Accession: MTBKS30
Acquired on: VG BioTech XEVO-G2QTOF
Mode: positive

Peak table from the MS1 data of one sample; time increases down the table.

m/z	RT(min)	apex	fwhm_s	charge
622.237	4.62	5.6e2	2	1
665.393	4.62	5.1e2	1	-
834.264	4.62	7.0e2	1	-
679.244	4.62	6.5e2	1	-
110.020	4.62	5.4e2	1	-
651.250	4.62	4.5e2	1	-
233.118	4.62	5.0e2	1	-
778.268	4.62	4.9e2	2	-
119.085	4.63	9.9e2	2	-
665.385	4.63	7.0e2	1	-
620.257	4.63	6.6e2	2	-
163.039	4.63	7.0e2	8	-
423.106	4.63	6.1e2	2	-
620.247	4.63	6.1e2	3	-
339.107	4.63	5.1e2	1	-
205.121	4.63	5.1e2	1	-
635.224	4.63	5.1e2	0	-
644.267	4.63	4.4e2	1	-
588.263	4.63	1.1e3	2	1
629.148	4.63	8.9e2	3	-
177.055	4.64	5.0e2	2	-
636.258	4.64	4.6e2	2	-
465.184	4.64	1.3e3	2	1
185.153	4.64	5.2e2	3	-
652.221	4.64	5.1e2	1	-
644.247	4.64	1.1e3	2	-
652.231	4.64	5.8e2	1	-
665.378	4.64	5.2e2	1	-
588.253	4.64	7.7e2	2	-
481.223	4.65	7.1e2	1	-
1016.361	4.65	6.0e2	1	-
1062.392	4.65	4.4e2	2	-
565.123	4.65	4.4e2	2	-
618.242	4.65	4.2e2	2	-
605.261	4.65	1.3e3	3	-
509.175	4.65	8.5e2	1	-
175.145	4.65	4.4e2	2	-
636.229	4.65	5.1e2	0	-
705.225	4.65	4.3e2	2	-
778.258	4.66	8.3e2	2	-
645.258	4.66	4.4e2	1	-
509.194	4.66	4.5e2	1	-
1274.373	4.66	4.9e2	1	-
590.276	4.66	9.0e2	3	-
545.206	4.67	6.1e2	1	-
664.203	4.67	8.5e2	1	1
433.110	4.67	7.0e2	2	-
664.222	4.68	1.0e3	4	-
661.252	4.68	8.8e2	1	-
777.241	4.68	4.4e2	2	-
539.346	4.68	4.8e2	1	-
1274.361	4.68	4.6e2	2	-
620.269	4.68	4.5e2	1	-
635.212	4.68	9.1e2	2	-
606.273	4.68	8.0e2	3	-
175.148	4.68	8.0e2	5	-
1205.402	4.68	4.9e2	2	-
606.284	4.68	4.6e2	3	-
1205.363	4.71	9.7e2	2	-
648.278	4.71	4.3e2	3	-
663.246	4.71	1.4e3	3	1
646.270	4.71	7.7e2	1	-
458.205	4.71	4.6e2	3	-
628.261	4.71	5.5e2	2	-
511.198	4.71	4.5e2	1	-
529.210	4.71	4.3e2	4	-
539.343	4.71	8.0e2	3	-
664.197	4.71	7.5e2	1	-
674.223	4.71	5.7e2	2	-
433.118	4.71	5.6e2	2	-
622.256	4.71	4.4e2	2	-
528.203	4.72	4.9e2	1	-
627.173	4.72	8.6e2	4	1
563.210	4.72	4.4e2	3	-
625.146	4.72	5.4e2	1	-
458.212	4.72	9.2e2	1	-
427.233	4.72	6.4e2	2	-
151.112	4.72	5.6e2	2	-
1205.381	4.72	5.6e2	1	-
175.147	4.72	4.8e2	2	-
674.236	4.72	4.7e2	1	-
603.237	4.72	4.8e2	1	-
210.157	4.73	7.2e2	2	-
661.243	4.73	6.9e2	1	-
692.225	4.73	5.6e2	1	-
621.265	4.73	8.2e2	1	-
511.189	4.73	4.6e2	1	-
631.203	4.73	1.3e3	2	-
625.162	4.73	7.3e2	1	-
201.163	4.73	5.7e2	3	-
690.209	4.73	4.5e2	0	-
609.166	4.73	1.0e3	4	-
195.139	4.73	5.4e2	1	-
646.264	4.73	4.5e2	1	-
458.217	4.74	1.1e3	1	1
421.186	4.74	9.3e2	2	1
193.159	4.74	4.4e2	1	-
137.097	4.74	4.3e2	3	-
219.175	4.74	4.9e2	1	-
417.158	4.74	8.3e2	2	-
502.267	4.74	6.5e2	1	1
133.101	4.74	1.2e3	2	-
509.177	4.74	8.1e2	5	-
621.251	4.74	8.1e2	2	-
661.251	4.74	5.8e2	1	-
690.222	4.74	4.5e2	1	-
201.165	4.74	5.3e2	2	-
638.244	4.74	4.7e2	2	-
787.304	4.75	8.8e2	1	-
645.191	4.75	6.3e2	1	-
903.294	4.75	5.7e2	1	-
622.259	4.75	4.4e2	1	-
440.201	4.75	6.6e2	1	-
211.125	4.75	5.7e2	1	-
903.282	4.75	5.5e2	1	1
1006.914	4.75	4.9e2	2	-
621.263	4.75	7.3e2	2	-
1006.642	4.75	6.5e2	1	-
1006.897	4.75	4.7e2	3	-
565.210	4.75	1.3e3	1	-
643.152	4.75	6.6e2	1	-
495.166	4.75	5.5e2	2	-
738.358	4.76	5.6e2	1	1
1341.867	4.76	8.5e2	2	1
606.272	4.76	6.9e2	3	1
1342.218	4.76	5.4e2	1	-
633.221	4.76	1.3e3	3	-
1104.396	4.76	1.3e3	1	-
1341.530	4.76	8.3e2	2	-
1006.394	4.76	5.2e2	2	-
1006.667	4.76	4.7e2	1	1
1078.386	4.76	6.0e2	1	-
1006.407	4.76	5.4e2	2	-
458.216	4.76	4.3e2	1	-
1341.557	4.76	4.8e2	1	-
636.257	4.77	7.9e2	1	-
439.199	4.77	6.4e2	1	-
706.246	4.77	5.8e2	2	-
818.282	4.77	5.2e2	3	-
1342.536	4.77	7.6e2	1	1
1297.443	4.77	7.3e2	1	-
604.266	4.77	5.2e2	2	-
1342.196	4.77	8.2e2	3	-
635.222	4.77	4.2e2	1	-
565.220	4.78	5.3e2	1	-
1293.380	4.78	4.5e2	1	-
678.240	4.78	4.6e2	4	-
649.158	4.78	7.0e2	1	-
602.230	4.78	4.7e2	1	-
1342.861	4.78	4.6e2	1	-
664.203	4.78	4.3e2	1	-
664.261	4.78	5.3e2	1	-
621.250	4.79	4.4e2	1	-
1342.517	4.79	4.4e2	1	-
1290.399	4.79	4.3e2	1	-
449.109	4.79	7.2e2	1	-
762.278	4.79	6.6e2	1	-
664.240	4.79	1.2e3	1	-
1341.872	4.79	5.7e2	0	-
636.243	4.79	5.3e2	1	-
763.252	4.79	4.5e2	1	-
604.255	4.80	8.1e2	2	-
664.215	4.80	7.5e2	1	1
1104.398	4.80	6.6e2	1	-
211.125	4.80	4.6e2	2	-
635.236	4.80	6.2e2	1	-
1162.489	4.80	6.2e2	2	-
527.183	4.80	5.1e2	0	-
762.253	4.80	1.4e3	1	-
620.266	4.80	5.6e2	2	1
777.260	4.81	6.9e2	1	-
449.106	4.81	7.3e2	1	1
763.264	4.81	5.6e2	3	-
644.251	4.81	4.7e2	3	-
1295.394	4.81	7.7e2	1	-
588.262	4.81	6.0e2	1	-
648.154	4.82	7.8e2	1	-
604.260	4.82	7.5e2	1	-
247.168	4.82	4.2e2	2	-
620.248	4.82	5.9e2	1	-
570.251	4.82	5.0e2	1	-
576.262	4.82	5.0e2	2	-
664.269	4.82	1.1e3	1	-
322.631	4.82	4.9e2	2	2
373.573	4.83	4.3e2	1	-
1379.422	4.83	5.3e2	2	-
673.214	4.83	1.1e3	2	-
181.122	4.83	7.0e2	2	-
728.183	4.83	5.2e2	2	-
693.225	4.83	1.4e3	2	-
707.294	4.84	9.6e2	1	-
887.282	4.84	4.5e2	1	-
565.220	4.85	5.7e2	1	-
648.298	4.85	4.9e2	1	-
651.238	4.85	4.5e2	1	-
787.314	4.85	4.4e2	1	-
810.328	4.85	5.8e2	1	-
510.189	4.85	5.6e2	1	-
708.296	4.85	4.4e2	2	-
707.301	4.85	7.4e2	1	-
834.254	4.85	9.5e2	1	-
553.244	4.85	4.9e2	3	-
761.264	4.85	8.5e2	1	-
519.113	4.85	7.5e2	1	-
609.165	4.85	5.7e2	1	-
1337.470	4.85	5.0e2	1	-
565.206	4.86	5.1e2	1	-
1339.405	4.86	4.3e2	2	-
779.272	4.86	7.4e2	1	-
602.254	4.86	5.8e2	2	-
679.238	4.86	4.6e2	1	1
808.317	4.86	1.0e3	2	-
636.316	4.86	5.5e2	1	-
511.191	4.87	5.9e2	1	-
1274.382	4.87	5.6e2	2	1
602.231	4.87	6.0e2	2	1
1295.399	4.87	5.5e2	1	-
1275.368	4.87	5.2e2	1	-
501.217	4.87	4.6e2	2	-
1337.407	4.87	6.7e2	1	-
834.265	4.87	6.2e2	1	-
620.249	4.87	5.3e2	3	1
632.213	4.87	5.8e2	2	-
163.039	4.87	5.7e2	1	-
808.343	4.87	5.3e2	3	-
207.065	4.88	5.4e2	4	-
692.237	4.88	5.0e2	1	-
634.735	4.88	4.9e2	1	-
1295.425	4.88	5.7e2	1	1
602.240	4.88	1.3e3	1	-
1274.351	4.88	5.4e2	1	-
359.279	4.88	1.2e3	1	1
652.216	4.88	6.6e2	4	-
301.623	4.88	7.9e2	1	-
111.020	4.88	6.5e2	3	-
636.326	4.88	5.2e2	1	-
1276.404	4.89	5.6e2	1	-
678.230	4.89	5.0e2	1	-
511.196	4.89	1.1e3	2	-
483.201	4.89	9.2e2	2	-
634.229	4.89	6.8e2	1	-
458.207	4.89	4.9e2	3	1
603.247	4.89	4.9e2	1	-
1186.544	4.89	1.1e3	1	1
158.961	4.89	1.1e3	11	-
1186.518	4.89	5.5e2	2	1
483.194	4.89	7.2e2	0	-
539.337	4.89	5.5e2	1	-
305.247	4.90	8.6e2	1	-
459.219	4.90	4.6e2	1	-
1105.436	4.90	1.2e3	1	-
449.107	4.90	8.9e2	2	-
602.245	4.90	7.4e2	1	-
483.206	4.90	6.7e2	1	-
301.626	4.90	5.7e2	0	2
581.205	4.90	4.8e2	2	-
629.187	4.90	6.7e2	2	-
377.291	4.91	8.4e2	3	-
619.254	4.91	5.9e2	1	-
662.262	4.91	5.1e2	2	-
655.181	4.91	4.5e2	1	-
323.259	4.91	1.4e3	4	-
629.194	4.91	6.0e2	1	-
479.193	4.91	4.9e2	2	-
779.278	4.91	4.3e2	1	-
539.347	4.91	4.3e2	2	-
305.248	4.91	1.0e3	3	-
549.121	4.91	9.5e2	1	-
479.185	4.91	4.6e2	1	-
913.415	4.91	4.3e2	2	1
403.179	4.91	9.3e2	1	1
360.277	4.91	5.8e2	1	-
163.041	4.91	5.4e2	2	-
231.049	4.91	4.4e2	2	-
137.096	4.92	1.2e3	3	-
449.113	4.92	5.7e2	1	-
630.192	4.92	6.4e2	1	-
173.130	4.92	5.5e2	1	-
403.174	4.92	1.3e3	1	-
357.261	4.92	5.8e2	1	1
621.263	4.93	6.2e2	0	-
549.127	4.93	7.7e2	3	-
357.268	4.93	5.0e2	1	-
309.246	4.93	4.4e2	1	-
321.242	4.93	1.0e3	5	-
662.248	4.93	7.9e2	2	1
509.190	4.93	4.2e2	1	-
609.156	4.93	5.8e2	1	-
581.203	4.93	4.5e2	1	-
498.248	4.94	4.5e2	0	-
611.165	4.94	4.2e2	1	-
503.269	4.94	7.3e2	1	-
149.133	4.94	5.7e2	3	-
110.020	4.94	4.9e2	1	-
339.253	4.94	1.2e3	4	-
323.255	4.94	4.3e2	1	-
493.185	4.94	4.3e2	1	-
834.265	4.95	1.3e3	1	-
629.183	4.95	6.6e2	2	-
299.202	4.95	4.4e2	2	-
834.275	4.95	1.4e3	2	1
565.183	4.95	9.1e2	1	-
629.192	4.95	4.7e2	1	-
641.240	4.95	4.5e2	1	-
481.218	4.96	4.6e2	2	-
359.278	4.96	4.7e2	1	-
591.155	4.96	6.3e2	1	-
529.186	4.96	4.3e2	1	-
622.259	4.96	1.1e3	2	1
678.249	4.96	1.0e3	2	-
629.176	4.96	9.5e2	1	1
177.054	4.96	6.8e2	3	-
618.251	4.96	5.6e2	1	-
678.258	4.96	1.2e3	2	-
193.158	4.96	6.1e2	2	-
459.221	4.97	1.1e3	3	-
628.192	4.97	8.7e2	1	-
417.154	4.97	6.0e2	3	-
611.162	4.97	4.7e2	1	-
175.148	4.97	5.3e2	1	-
249.183	4.97	7.7e2	1	-
1250.301	4.97	1.2e3	1	-
1170.364	4.97	9.5e2	1	-
125.059	4.97	4.8e2	3	-
305.248	4.98	4.2e2	1	-
763.137	4.98	4.3e2	1	-
249.186	4.98	9.2e2	3	-
1252.325	4.98	6.4e2	1	-
299.200	4.98	5.1e2	2	-
622.250	4.98	7.9e2	1	-
1253.346	4.98	5.3e2	1	-
530.210	4.98	4.5e2	1	-
591.165	4.98	4.3e2	1	-
648.169	4.98	7.0e2	1	1
547.203	4.98	6.3e2	2	-
421.178	4.98	5.5e2	1	-
285.217	4.98	4.6e2	2	-
1172.364	4.99	6.0e2	3	1
1152.377	4.99	5.0e2	2	-
511.189	4.99	1.3e3	1	-
628.161	4.99	9.7e2	1	-
565.165	4.99	5.5e2	1	-
648.210	4.99	1.0e3	2	1
565.194	4.99	5.6e2	2	-
589.129	4.99	6.9e2	1	-
547.212	4.99	5.2e2	2	-
1154.356	4.99	4.4e2	1	-
135.117	4.99	4.4e2	5	-
666.184	5.00	1.0e3	3	-
305.249	5.00	5.3e2	3	-
1251.340	5.01	1.1e3	1	-
492.173	5.01	7.8e2	4	-
147.116	5.01	4.4e2	3	-
568.212	5.01	4.9e2	2	-
499.198	5.01	4.5e2	2	-
1053.391	5.01	4.4e2	2	1
1252.319	5.01	6.3e2	1	-
1072.390	5.01	4.8e2	3	1
589.139	5.01	1.1e3	3	-
648.188	5.02	9.4e2	2	-
581.207	5.02	6.6e2	2	-
1071.374	5.02	7.6e2	1	-
449.107	5.02	5.6e2	1	-
181.123	5.02	4.7e2	3	-
201.164	5.02	1.3e3	3	1
439.182	5.02	7.6e2	1	-
648.220	5.02	6.5e2	1	-
339.251	5.02	5.7e2	3	-
481.187	5.02	1.4e3	3	-
1071.389	5.02	6.3e2	4	-
620.267	5.02	5.4e2	1	-
777.255	5.02	8.5e2	3	-
1154.336	5.02	4.3e2	1	-
237.183	5.03	5.2e2	1	-
1252.299	5.03	5.7e2	1	-
1053.363	5.03	5.2e2	3	-
339.257	5.03	5.1e2	1	-
323.255	5.03	4.8e2	2	-
145.101	5.03	4.3e2	3	-
175.148	5.03	9.7e2	4	1
163.039	5.03	6.4e2	1	-
192.147	5.03	5.0e2	2	-
159.117	5.03	6.2e2	3	-
357.264	5.03	6.1e2	3	-
285.220	5.03	5.3e2	3	-
453.260	5.03	4.8e2	0	-
1171.372	5.03	5.2e2	1	-
662.247	5.03	1.1e3	4	-
359.277	5.03	5.1e2	1	-
301.221	5.03	4.4e2	1	-
1251.336	5.04	1.1e3	1	-
648.199	5.04	1.0e3	1	-
1152.326	5.04	8.5e2	2	-
666.192	5.04	7.7e2	3	-
1153.371	5.04	7.1e2	1	-
301.216	5.04	4.5e2	4	-
303.232	5.04	5.5e2	1	-
339.253	5.04	9.7e2	2	-
435.258	5.04	4.3e2	2	-
481.181	5.04	8.3e2	1	-
